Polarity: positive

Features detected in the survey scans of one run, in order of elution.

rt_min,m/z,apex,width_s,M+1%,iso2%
10.10,241.881,3.0e1,32,-,-
10.10,101.071,1.8e1,7,-,-
10.10,149.022,1.2e1,11,-,-
10.10,147.954,1.0e1,11,-,-
10.12,102.505,2.2e1,6,-,-
10.13,281.052,1.3e1,13,-,-
10.13,128.027,7.1e0,7,-,-
10.13,109.513,5.6e0,8,-,-
10.15,114.965,2.1e1,11,-,-
10.17,111.117,1.1e1,17,-,-
10.17,252.858,9.1e0,12,-,-
10.19,187.924,4.0e1,47,-,-
10.19,256.911,9.1e0,7,-,-
10.19,171.149,6.1e0,10,-,-
10.20,149.933,2.7e1,36,-,-
10.20,373.152,1.5e1,9,-,-
10.20,199.178,6.6e0,15,-,-
10.22,158.003,2.2e1,9,-,-
10.22,151.148,6.1e0,9,-,-
10.24,153.127,2.8e1,15,-,-
10.24,164.983,1.9e1,10,-,-
10.24,298.244,1.7e1,10,-,-
10.24,161.965,6.1e0,9,-,-
10.25,162.990,2.8e1,14,-,-
10.25,149.132,2.7e1,7,-,-
10.25,371.156,1.4e1,6,-,-
10.27,147.934,3.0e1,13,-,-
10.27,254.213,3.0e1,11,-,-
10.27,130.965,2.0e1,23,-,-
10.27,107.084,1.7e1,12,-,-
10.27,353.204,1.4e1,14,-,-
10.27,265.872,1.0e1,9,-,-
10.27,126.964,9.6e0,10,-,-
10.29,298.238,1.9e1,8,-,-
10.29,109.100,1.6e1,14,-,-
10.29,186.918,1.3e1,9,-,-
10.30,128.952,2.8e1,36,-,-
10.30,111.115,1.5e1,6,-,-
10.30,250.861,1.0e1,8,-,-
10.32,186.981,4.1e1,8,-,-
10.32,182.960,2.6e1,10,-,-
10.32,102.507,1.7e1,11,-,-
10.32,281.045,1.3e1,9,-,-
10.32,404.323,1.2e1,10,-,-
10.32,100.191,5.1e0,9,-,-
10.34,391.311,2.7e1,9,-,-
10.34,121.100,2.6e1,20,-,-
10.36,381.257,3.2e1,15,-,-
10.36,151.097,3.2e1,15,-,-
10.36,136.119,2.1e1,10,-,-
10.36,192.184,2.1e1,6,-,-
10.36,223.983,1.3e1,7,-,-
10.37,284.905,1.5e1,9,-,-
10.39,140.951,3.7e1,12,-,-
10.39,185.922,2.9e1,27,-,-
10.39,420.329,1.5e1,7,-,-
10.39,461.201,1.0e1,6,-,-
10.39,252.854,9.1e0,5,-,-
10.41,183.920,1.5e1,7,-,-
10.41,429.187,1.3e1,8,-,-
10.41,113.014,1.3e1,12,-,-
10.41,112.515,1.2e1,9,-,-
10.41,110.017,8.1e0,11,-,-
10.41,246.866,7.1e0,13,-,-
10.41,101.843,5.1e0,7,-,-
10.42,108.515,1.8e1,15,-,-
10.42,108.908,1.4e1,21,-,-
10.42,158.000,1.3e1,6,-,-
10.42,103.961,1.1e1,6,-,-
10.42,302.859,1.0e1,6,-,-
10.42,165.987,8.1e0,7,-,-
10.44,149.929,2.3e1,10,-,-
10.44,109.512,7.1e0,17,-,-
10.44,350.245,6.2e0,8,-,-
10.46,111.519,2.0e1,5,-,-
10.46,102.008,9.1e0,10,-,-
10.46,299.099,6.1e0,6,-,-
10.47,142.960,1.6e1,11,-,-
10.47,106.523,8.1e0,4,-,-
10.47,131.970,6.1e0,10,-,-
10.49,142.989,2.6e1,11,-,-
10.49,147.931,2.2e1,5,-,-
10.49,130.967,1.8e1,15,-,-
10.49,133.932,1.0e1,8,-,-
10.49,128.032,1.0e1,31,-,-
10.49,102.088,8.2e0,5,-,-
10.51,140.955,3.9e1,9,-,-
10.51,181.924,2.1e1,33,-,-
10.51,260.887,7.1e0,9,-,-
10.53,135.970,2.6e1,47,-,-
10.53,153.958,2.2e1,18,-,-
10.54,185.921,2.6e1,33,-,-
10.54,112.956,2.1e1,9,-,-
10.54,153.126,1.6e1,17,-,-
10.54,179.069,7.1e0,12,-,-
10.56,109.969,1.8e1,56,-,-
10.56,244.886,1.5e1,16,-,-
10.56,156.993,1.3e1,14,-,-
10.58,154.969,3.0e1,9,-,-
10.58,265.885,1.3e1,7,-,-
10.58,161.971,8.1e0,12,-,-
10.59,182.963,2.9e1,7,-,-
10.59,128.948,1.4e1,13,-,-
10.59,144.959,8.7e0,11,-,-
10.61,354.281,4.3e1,6,-,-
10.61,297.079,2.1e1,29,-,-
10.61,186.923,1.5e1,11,-,-
10.61,109.514,7.1e0,8,-,-
10.63,211.431,1.0e1,9,-,-
10.63,368.301,9.1e0,9,-,-
10.63,135.924,5.1e0,8,-,-
10.63,121.955,4.1e0,7,-,-
10.64,130.963,1.4e1,22,-,-
10.64,174.958,8.1e0,4,-,-
10.66,103.961,1.2e1,6,-,-
10.66,149.023,9.2e0,13,-,-
10.68,245.877,2.2e1,18,-,-
10.68,291.875,1.9e1,7,-,-
10.68,108.963,1.9e1,18,-,-
10.68,158.002,1.4e1,8,-,-
10.68,313.896,1.4e1,20,-,-
10.68,102.957,1.0e1,6,-,-
10.70,239.895,1.0e1,7,-,-
10.71,100.955,2.0e1,18,-,-
10.73,112.958,1.9e1,11,-,-
10.73,144.971,1.6e1,8,-,-
10.73,100.260,8.7e0,7,-,-
10.73,106.518,4.1e0,8,-,-
10.75,182.959,3.0e1,6,-,-
10.75,178.991,1.6e1,30,-,-
10.75,126.965,1.2e1,9,-,-
10.75,110.014,4.1e0,11,-,-
10.76,153.122,8.1e0,14,-,-
10.76,100.352,7.9e0,7,-,-
10.78,100.959,3.3e1,7,-,-
10.78,185.985,1.4e1,22,-,-
10.78,199.168,5.1e0,10,-,-
10.78,236.165,4.1e0,6,-,-
10.80,124.960,1.4e1,40,-,-
10.80,133.928,7.1e0,8,-,-
10.81,142.988,2.7e1,8,-,-
10.83,155.965,1.0e1,14,-,-
10.83,248.865,9.1e0,5,-,-
10.83,111.971,8.1e0,8,-,-
10.83,282.051,6.1e0,10,-,-
10.83,281.851,5.1e0,9,-,-
10.85,146.956,1.1e1,10,-,-
10.85,221.084,6.1e0,7,-,-
10.87,184.927,2.4e1,30,-,-
10.87,112.961,2.2e1,9,-,-
10.88,187.921,3.2e1,14,-,-
10.88,147.936,2.6e1,5,-,-
10.88,281.046,2.1e1,6,-,-
10.88,149.020,1.5e1,13,-,-
10.88,371.307,4.1e0,17,-,-
10.90,111.516,3.1e1,5,-,-
10.90,102.506,1.9e1,13,-,-
10.90,113.016,1.6e1,7,-,-
10.90,189.922,1.4e1,8,-,-
10.90,157.998,1.2e1,8,-,-
10.90,211.426,1.0e1,16,-,-
10.90,161.967,1.0e1,23,-,-
10.90,106.903,7.1e0,9,-,-
10.92,100.958,2.5e1,10,-,-
10.92,171.151,8.1e0,11,-,-
10.92,101.333,6.1e0,4,-,-
10.93,252.858,1.4e1,35,-,-
10.93,156.965,8.5e0,7,-,-
10.95,119.959,2.0e1,44,-,-
10.95,295.877,1.1e1,9,-,-
10.95,100.678,7.7e0,6,-,-
10.95,121.958,6.1e0,5,-,-
10.95,131.973,5.1e0,7,-,-
10.97,110.976,7.1e0,15,-,-
10.97,256.859,4.9e0,7,-,-
10.97,275.889,4.1e0,12,-,-
10.98,179.065,9.1e0,4,-,-
10.98,261.898,5.1e0,11,-,-
11.00,391.281,2.0e1,22,-,-
11.00,250.860,1.3e1,9,-,-
11.02,111.519,2.2e1,6,-,-
11.02,146.959,9.1e0,4,-,-
11.04,112.515,1.6e1,10,-,-
11.04,126.962,1.0e1,7,-,-
11.04,105.962,4.3e0,15,-,-
11.05,140.952,4.2e1,42,-,-
11.05,182.962,3.0e1,22,-,-
11.05,108.963,1.5e1,21,-,-
11.05,223.988,1.4e1,24,-,-
11.05,103.962,1.2e1,6,-,-
11.05,221.078,4.3e0,17,-,-
11.07,153.126,1.4e1,10,-,-
11.07,144.971,1.4e1,6,-,-
11.07,124.961,1.1e1,17,-,-
11.07,118.959,9.8e0,17,-,-
11.07,286.906,8.1e0,8,-,-
11.09,183.927,1.0e1,11,-,-
11.09,133.931,7.1e0,7,-,-
11.09,100.294,5.7e0,7,-,-
11.10,100.214,1.0e1,17,-,-
